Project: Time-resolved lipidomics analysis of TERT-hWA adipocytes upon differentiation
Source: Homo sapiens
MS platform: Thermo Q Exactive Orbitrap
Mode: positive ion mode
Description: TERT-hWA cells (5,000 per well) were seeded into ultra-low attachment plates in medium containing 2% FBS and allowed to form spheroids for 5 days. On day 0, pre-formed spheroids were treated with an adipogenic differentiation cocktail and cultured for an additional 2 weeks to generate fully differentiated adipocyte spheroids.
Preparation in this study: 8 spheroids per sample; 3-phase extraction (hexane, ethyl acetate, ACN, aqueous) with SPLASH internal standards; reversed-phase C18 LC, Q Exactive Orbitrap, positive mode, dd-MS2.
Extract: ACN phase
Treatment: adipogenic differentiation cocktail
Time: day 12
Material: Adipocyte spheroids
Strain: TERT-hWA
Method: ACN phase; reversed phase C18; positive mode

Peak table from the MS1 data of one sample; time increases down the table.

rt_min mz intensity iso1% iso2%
3.05 431.9183 2.0e4 - -
3.10 430.3169 1.3e5 - -
3.10 328.3212 1.2e5 20 -
3.10 426.3240 8.5e4 - -
3.10 352.2468 7.2e4 - -
3.10 392.3371 6.0e4 - -
3.10 374.8394 4.4e4 - -
3.10 648.4242 3.3e4 - -
3.10 496.8268 2.7e4 - -
3.10 514.8145 2.5e4 - -
3.10 564.8146 1.9e4 - -
3.14 790.5890 8.3e4 - -
3.14 428.3741 5.4e4 - -
3.14 344.3163 4.5e4 - -
3.14 398.3633 4.1e4 - -
3.14 466.3749 3.0e4 - -
3.14 400.1680 2.2e4 - -
3.19 418.2592 8.9e4 - -
3.19 335.3351 8.4e4 - -
3.19 401.2325 6.6e4 - -
3.19 427.2459 3.5e4 - -
3.19 342.3369 3.4e4 - -
3.23 311.2559 1.5e5 - -
3.23 746.5630 1.4e5 43 -
3.23 376.1909 1.2e5 - -
3.23 360.3627 8.8e4 - -
3.23 394.2959 3.3e4 - -
3.23 366.2639 2.9e4 - -
3.23 332.2432 2.7e4 - -
3.28 329.2452 1.6e5 - -
3.28 320.2796 8.6e4 - -
3.28 348.3110 6.2e4 - -
3.28 446.8265 3.1e4 - -
3.28 313.2141 2.9e4 - -
3.28 536.8031 2.5e4 - -
3.28 290.1348 2.5e4 - -
3.28 276.2173 2.3e4 - -
3.32 328.3576 1.6e5 29 -
3.32 304.8946 1.4e5 - -
3.32 446.2902 4.1e4 - -
3.32 348.2384 3.2e4 - -
3.32 360.2383 3.0e4 - -
3.32 446.8883 2.8e4 - -
3.32 313.1623 2.8e4 - -
3.32 272.9445 2.4e4 - -
3.32 399.1783 2.2e4 - -
3.32 336.2384 2.1e4 - -
3.36 567.3558 1.3e5 - -
3.36 687.3573 1.1e5 - -
3.36 516.3906 1.0e5 - -
3.36 372.8822 9.2e4 - -
3.36 527.3871 8.1e4 - -
3.36 755.3430 7.3e4 - -
3.36 671.3307 6.7e4 - -
3.36 609.3407 6.5e4 - -
3.36 677.3270 4.4e4 - -
3.36 649.3484 3.8e4 - -
3.36 295.9569 3.0e4 - -
3.36 323.1900 2.9e4 - -
3.36 267.1590 2.8e4 - -
3.36 261.1100 2.7e4 - -
3.36 251.1644 2.7e4 - -
3.36 385.8733 2.4e4 - -
3.36 267.1206 2.4e4 - -
3.41 529.3674 1.8e5 - -
3.41 550.3756 1.6e5 - -
3.41 450.3219 1.2e5 - -
3.41 429.2618 9.5e4 41 -
3.41 544.3373 8.0e4 - -
3.41 432.3693 7.2e4 - -
3.41 409.2930 6.6e4 - -
3.41 555.3966 4.9e4 - -
3.41 273.2213 3.5e4 - -
3.41 560.8727 3.1e4 - -
3.45 379.3614 5.4e4 - -
3.45 318.1663 3.1e4 - -
3.45 405.2643 3.0e4 - -
3.45 251.2006 2.5e4 - -
3.45 266.1964 2.3e4 - -
3.50 509.3349 1.6e5 - -
3.50 486.3462 1.4e5 - -
3.50 472.3637 1.4e5 - -
3.50 531.3165 8.8e4 - -
3.50 356.3161 4.0e4 - -
3.50 453.3411 3.3e4 - -
3.50 335.2557 3.0e4 - -
3.50 308.2071 2.9e4 - -
3.50 510.4369 2.8e4 - -
3.50 457.2779 2.7e4 - -
3.50 449.2940 2.6e4 - -
3.50 266.1391 2.2e4 - -
3.50 514.8757 2.0e4 - -
3.54 636.4239 1.6e5 36 -
3.54 330.3368 9.3e4 - -
3.54 448.3636 6.6e4 - -
3.54 259.2056 4.8e4 - -
3.54 424.3065 2.8e4 - -
3.54 292.2122 2.3e4 - -
3.64 637.3054 1.5e5 - -
3.64 422.3846 1.2e5 - -
3.64 377.3260 7.4e4 - -
3.64 462.1474 2.4e4 - -
3.64 446.8266 2.4e4 - -
3.68 333.3001 1.2e5 21 -
3.68 456.2304 9.7e4 - -
3.68 539.3198 4.8e4 - -
3.68 411.1724 4.7e4 - -
3.68 389.2685 3.0e4 - -
3.68 346.2954 2.7e4 - -
3.73 380.2798 1.3e5 - -
3.73 428.3377 1.0e5 - -
3.73 335.2216 1.0e5 - -
3.73 357.2039 4.5e4 - -
3.73 273.1388 3.0e4 - -
3.73 294.1917 2.2e4 - -
3.82 760.5790 1.1e5 - -
3.82 356.3527 5.4e4 - -
3.82 457.2338 3.0e4 - -
3.86 614.3324 8.3e4 - -
3.86 317.8858 3.0e4 - -
3.86 436.2626 2.9e4 - -
3.95 524.3751 9.6e4 - -
3.95 510.3549 6.4e4 - -
3.95 482.3614 5.1e4 - -
3.95 311.2948 3.2e4 - -
3.95 297.2790 2.8e4 - -
3.95 401.4106 2.7e4 - -
3.95 280.2485 2.6e4 - -
3.99 474.3787 1.0e5 - -
3.99 384.3113 8.3e4 - -
3.99 464.3133 8.1e4 - -
3.99 356.9098 7.6e4 - -
3.99 508.8575 6.2e4 - -
3.99 644.8325 4.2e4 - -
3.99 404.8201 3.8e4 - -
3.99 451.3255 3.5e4 - -
3.99 423.3878 3.1e4 - -
3.99 252.1811 2.9e4 - -
3.99 340.2120 2.7e4 - -
3.99 276.2173 2.6e4 - -
3.99 436.3641 2.3e4 - -
4.04 290.8668 1.6e5 - -
4.04 373.2378 1.4e5 - -
4.04 425.2671 1.4e5 - -
4.04 734.0203 1.3e5 - -
4.04 440.8698 8.1e4 - -
4.04 299.2584 5.3e4 - -
4.04 355.2816 4.7e4 - -
4.04 554.7856 3.7e4 - -
4.04 388.2546 3.6e4 - -
4.04 776.8073 3.0e4 - -
4.04 280.0970 2.8e4 - -
4.09 447.2490 1.4e5 - -
4.09 424.8975 7.0e4 - -
4.09 293.1731 2.6e4 - -
4.13 650.4401 1.7e5 48 -
4.13 486.7979 3.4e4 - -
4.13 566.8144 3.0e4 - -
4.13 332.2433 2.3e4 - -
4.18 394.2948 3.9e4 - -
4.18 688.7636 2.4e4 - -
4.18 423.2912 2.4e4 - -
4.22 349.2373 3.8e4 - -
4.22 334.2953 3.3e4 - -
4.22 251.2007 2.8e4 - -
4.26 360.2384 3.1e4 - -
4.31 428.3742 3.0e4 - -
4.31 326.2540 2.4e4 - -
4.36 371.1016 9.0e4 - -
4.36 399.3948 7.6e4 - -
4.36 354.3368 6.8e4 - -
4.36 376.3190 6.8e4 - -
4.36 524.4520 2.6e4 - -
4.36 462.1473 2.2e4 - -
4.36 391.1076 2.1e4 - -
4.40 358.3319 1.0e5 - -
4.40 427.3898 9.1e4 - -
4.40 330.3005 5.7e4 - -
4.40 385.3789 4.5e4 - -
4.44 531.3113 8.3e4 - -
4.44 335.2555 3.4e4 - -
4.44 372.3475 2.6e4 - -
4.44 283.2261 2.0e4 - -
4.49 485.3268 1.7e5 - -
4.49 441.3004 8.5e4 - -
4.49 604.7908 3.1e4 - -
4.49 328.2849 2.9e4 - -
4.49 310.9131 2.8e4 - -
4.49 328.2483 2.4e4 - -
4.53 391.3420 6.9e4 - -
4.53 488.3744 3.7e4 - -
4.53 273.1389 2.7e4 - -
4.62 425.3056 8.6e4 - -
4.62 492.8849 5.4e4 - -
4.62 550.3875 3.0e4 - -
4.67 964.7153 1.3e5 - -
4.67 347.3159 1.1e5 - -
4.67 385.2353 9.3e4 - -
4.67 546.3547 4.1e4 - -
4.67 251.0003 2.8e4 - -
4.71 920.6888 1.7e5 - -
4.71 576.8449 4.3e4 - -
4.71 486.3587 4.3e4 - -
4.71 275.2373 3.5e4 - -
4.71 323.1902 2.9e4 - -
4.71 538.8008 2.7e4 - -
4.71 253.2162 2.6e4 - -
4.75 482.3254 1.0e5 - -
4.75 304.1757 3.1e4 - -
4.80 386.3266 1.2e5 - -
4.80 379.2822 4.7e4 - -
4.80 494.4070 3.3e4 - -
4.84 348.3475 1.8e5 21 -
4.84 303.2897 1.7e5 - -
4.84 325.2715 7.9e4 - -
4.84 389.2094 6.5e4 - -
4.84 418.8103 3.6e4 - -
4.84 293.1734 3.1e4 - -
4.89 548.3943 1.7e5 67 -
4.89 384.3476 1.6e5 29 -
4.89 363.2532 1.4e5 - -
4.89 390.1961 1.3e5 - -
4.89 563.0696 1.3e5 - -
4.89 813.5740 1.1e5 - -
4.89 563.7385 5.7e4 - -
4.89 480.3892 3.6e4 - -
4.89 337.3144 2.7e4 - -
4.93 510.4373 8.6e4 - -
4.93 488.3746 5.4e4 - -
4.93 450.3794 4.4e4 - -
4.93 422.3042 3.1e4 - -
4.93 486.7976 3.1e4 - -
4.98 791.5610 1.6e5 94 -
4.98 421.2932 6.0e4 - -
4.98 552.7886 5.4e4 - -
4.98 442.8275 3.8e4 - -
4.98 564.8147 3.8e4 - -
4.98 420.2600 3.3e4 - -
4.98 268.1546 3.3e4 - -
4.98 320.2435 2.9e4 - -
4.98 427.2457 2.7e4 - -
4.98 283.1754 2.3e4 - -
5.02 519.0437 1.6e5 97 -
5.02 769.5478 1.6e5 91 -
5.02 426.8420 1.2e5 - -
5.02 466.4111 7.9e4 - -
5.02 276.1193 4.9e4 - -
5.02 285.1312 2.9e4 - -
5.06 429.4057 1.6e5 27 -
5.06 504.3679 1.1e5 - -
5.06 406.3522 5.2e4 - -
5.15 340.3941 1.1e5 34 -
5.15 374.3269 5.7e4 - -
5.15 399.2666 4.2e4 - -
5.15 350.8225 3.1e4 - -
5.15 406.2441 2.9e4 - -
5.20 356.2795 1.2e5 - -
5.20 377.2692 8.4e4 - -
5.20 927.5026 6.0e4 51 -
5.20 399.2512 5.4e4 - -
5.20 444.3234 5.0e4 - -
5.20 339.2877 4.1e4 - -
5.20 271.2269 3.5e4 - -
5.20 911.5284 3.5e4 - -
5.20 955.4974 3.1e4 - -
5.20 309.2041 3.1e4 - -
5.20 276.2173 2.9e4 - -
5.20 283.2262 2.8e4 - -
5.20 295.9569 2.4e4 - -
5.20 323.1894 2.3e4 - -
5.24 466.3297 7.6e4 - -
5.24 392.2659 3.8e4 - -
5.24 262.2532 3.4e4 - -
5.24 834.7650 2.9e4 - -
5.29 317.3052 1.4e5 - -
5.29 362.3631 9.4e4 - -
5.29 292.8637 6.2e4 - -
5.29 752.7910 2.8e4 - -
5.33 251.0003 3.6e4 - -
5.33 644.8326 3.4e4 - -
5.33 322.2954 3.2e4 - -
5.33 328.2485 3.0e4 - -
5.37 656.2267 1.8e5 61 33
5.37 299.1471 3.5e4 - -
5.37 364.3061 3.2e4 - -
5.42 379.2821 4.2e4 - -
5.42 269.1748 3.7e4 - -
5.42 399.1779 3.0e4 - -
5.42 688.7630 3.0e4 - -
5.42 427.2460 2.9e4 - -
5.46 473.3822 6.8e4 - -
5.46 514.8759 4.1e4 - -
5.46 404.2642 3.6e4 - -
5.46 286.2743 3.6e4 - -
5.46 391.1078 2.8e4 - -
5.46 414.8685 2.7e4 - -
5.51 524.4523 1.7e5 - -
5.51 310.3107 6.1e4 - -
5.51 360.8507 5.5e4 - -
5.51 310.9130 4.4e4 - -
5.55 630.8050 7.5e4 - -
5.55 416.8129 5.9e4 - -
5.55 496.8269 4.1e4 - -
5.55 299.2582 3.4e4 - -
5.55 273.1388 2.9e4 - -
5.60 478.8444 1.4e5 - -
5.60 536.1661 5.2e4 - -
5.64 391.2581 1.8e5 - -
5.64 391.2636 1.1e5 - -
5.64 871.5619 8.9e4 56 -
5.64 819.5169 6.7e4 - -
5.64 294.2642 3.8e4 - -
5.64 334.1860 3.6e4 - -
5.64 341.1573 3.3e4 - -
5.69 284.9104 1.7e5 - -
5.69 546.8319 1.2e5 - -
5.69 481.2551 9.4e4 - -
5.69 562.8175 9.3e4 - -
5.69 478.3532 8.6e4 - -
5.69 473.3224 6.5e4 - -
5.69 798.5899 6.2e4 - -
5.69 286.9074 6.1e4 - -
5.69 524.3945 4.7e4 - -
5.69 310.2227 4.6e4 - -
5.69 258.1703 4.5e4 - -
5.69 362.3266 4.4e4 - -
5.69 261.1486 4.3e4 - -
5.69 538.8003 3.7e4 - -
5.69 295.2269 3.5e4 - -
5.69 606.7873 3.2e4 - -
5.69 311.2946 2.7e4 - -
5.73 546.4076 1.2e5 - -
5.73 300.2171 1.2e5 - -
5.73 479.3925 1.1e5 - -
5.73 412.8536 1.1e5 - -
5.73 563.3702 1.1e5 - -
5.73 420.2600 6.1e4 - -
5.73 484.8009 5.8e4 - -
5.73 336.2018 4.3e4 - -
5.73 376.2332 4.2e4 - -
5.73 620.7759 3.6e4 - -
5.78 483.3774 1.7e5 - -
5.78 436.3998 1.6e5 - -
5.78 494.8298 1.0e5 - -
5.78 369.8881 8.1e4 - -
5.78 392.2665 5.3e4 - -
5.78 360.2382 4.6e4 - -
5.78 307.8570 4.6e4 - -
5.78 536.8032 4.0e4 - -
5.78 564.8142 3.5e4 - -
5.78 308.2069 3.2e4 - -
5.78 442.8270 2.9e4 - -
5.82 444.4048 1.4e5 - -
5.82 472.4363 1.4e5 - -
5.82 430.3895 1.2e5 - -
5.82 491.3487 4.3e4 - -
5.82 278.2692 3.7e4 - -
5.82 385.8735 3.6e4 - -
5.82 325.1625 3.3e4 - -
5.82 253.2162 3.2e4 - -
5.87 420.3687 1.0e5 - -
5.87 626.8452 7.0e4 - -
5.87 468.8155 4.3e4 - -
5.87 302.2328 4.2e4 - -
5.87 328.2483 3.5e4 - -
5.87 262.2531 3.5e4 - -
5.87 564.3733 3.5e4 - -
5.87 280.2483 2.9e4 - -
5.91 405.3001 7.7e4 - -
5.91 427.2822 5.5e4 - -
5.91 504.3216 3.5e4 - -
5.91 295.1523 2.9e4 - -
5.96 401.3416 1.2e5 - -
5.96 568.3251 5.6e4 - -
5.96 1131.6176 5.1e4 - -
5.96 365.3456 3.3e4 - -
5.96 273.1388 2.6e4 - -
6.00 490.3451 1.1e5 - -
6.00 616.8163 6.0e4 - -
6.00 1103.6215 4.8e4 - -
6.00 472.4887 3.9e4 - -
6.00 495.8339 3.3e4 - -
6.00 298.3107 3.2e4 - -
6.05 583.2957 4.8e4 - -
6.05 752.7912 4.2e4 - -
6.05 470.8124 3.8e4 - -
6.05 310.2230 3.7e4 - -
6.05 506.2099 3.7e4 - -
6.09 567.3216 1.6e5 - -
6.09 572.8469 9.2e4 - -
6.09 522.3115 8.8e4 38 -
6.09 518.3761 8.3e4 - -
6.09 478.4104 7.4e4 - -
6.09 831.5753 6.5e4 - -
6.09 896.7979 5.9e4 - -
6.09 496.8270 3.7e4 - -
6.09 271.2270 3.4e4 - -
6.09 418.8102 2.9e4 - -
6.14 358.8542 1.3e5 - -
6.14 532.3921 1.0e5 - -
